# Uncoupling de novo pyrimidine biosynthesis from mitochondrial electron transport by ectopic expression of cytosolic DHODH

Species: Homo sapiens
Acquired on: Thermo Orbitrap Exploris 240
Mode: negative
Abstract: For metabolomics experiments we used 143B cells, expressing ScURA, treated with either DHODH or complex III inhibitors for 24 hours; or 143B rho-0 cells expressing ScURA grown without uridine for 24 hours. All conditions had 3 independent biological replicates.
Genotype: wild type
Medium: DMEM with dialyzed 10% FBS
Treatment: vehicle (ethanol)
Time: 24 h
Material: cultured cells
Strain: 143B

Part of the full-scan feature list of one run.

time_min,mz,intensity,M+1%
21.85,61.002,2.7e5,-
21.85,290.029,1.9e5,-
21.86,117.019,2.0e5,-
21.88,128.997,1.9e5,-
21.93,377.982,1.5e5,-
21.94,297.244,1.4e5,-
21.96,73.030,6.2e5,-
21.99,269.249,1.9e5,-
22.02,206.047,2.9e5,-
22.02,281.249,2.0e5,-
22.04,87.045,2.6e5,-
22.04,325.184,1.9e5,-
22.04,310.878,1.3e5,-
22.07,165.041,1.3e5,-
22.15,205.160,2.1e5,-
22.17,115.040,1.9e5,-
22.20,169.098,2.5e5,-
22.20,255.237,2.0e5,-
22.20,224.916,1.6e5,-
22.27,60.986,5.8e5,-
22.27,226.864,4.2e5,-
22.27,171.103,2.3e5,-
22.27,253.217,1.8e5,-
22.27,237.134,1.7e5,-
22.30,311.169,1.2e5,-
22.33,98.967,2.3e5,-
22.35,290.029,1.3e5,-
22.36,60.009,2.3e5,-
22.36,115.040,2.2e5,-
22.36,241.217,1.8e5,-
22.36,178.903,1.7e5,-
22.36,310.877,1.5e5,-
22.38,60.986,6.0e5,-
22.38,129.056,1.3e5,-
22.40,204.913,2.9e5,-
22.40,117.019,1.8e5,-
22.40,257.240,1.6e5,-
22.41,60.999,5.6e5,-
22.43,166.054,1.4e6,-
22.44,61.000,6.2e5,-
22.46,60.990,7.2e5,-
22.48,165.041,2.7e5,-
22.48,184.961,2.4e5,-
22.49,89.043,2.2e5,-
22.51,297.244,1.9e5,-
22.51,199.000,1.2e5,-
22.53,281.249,2.3e5,-
22.53,101.024,2.0e5,-
22.54,400.867,2.1e5,-
22.59,290.029,2.5e5,-
22.61,184.968,1.9e5,-
22.61,166.994,1.9e5,-
22.62,257.240,1.6e5,-
22.66,297.244,1.8e5,-
22.69,115.040,2.0e5,-
22.69,165.041,1.4e5,-
22.70,255.237,1.8e5,-
22.72,85.030,1.8e5,-
22.74,60.009,2.4e5,-
22.74,157.087,1.4e5,-
22.77,311.169,1.8e5,-
22.78,94.981,6.5e5,-
22.80,226.864,4.1e5,-
22.80,89.043,1.7e5,-
22.80,339.199,1.4e5,-
22.82,61.000,6.0e5,-
22.85,60.995,1.2e6,-
22.85,194.906,1.6e5,-
22.90,115.040,1.9e5,-
22.91,206.950,2.0e5,-
22.95,60.987,7.6e5,-
22.95,129.056,1.9e5,-
22.96,128.997,1.5e5,-
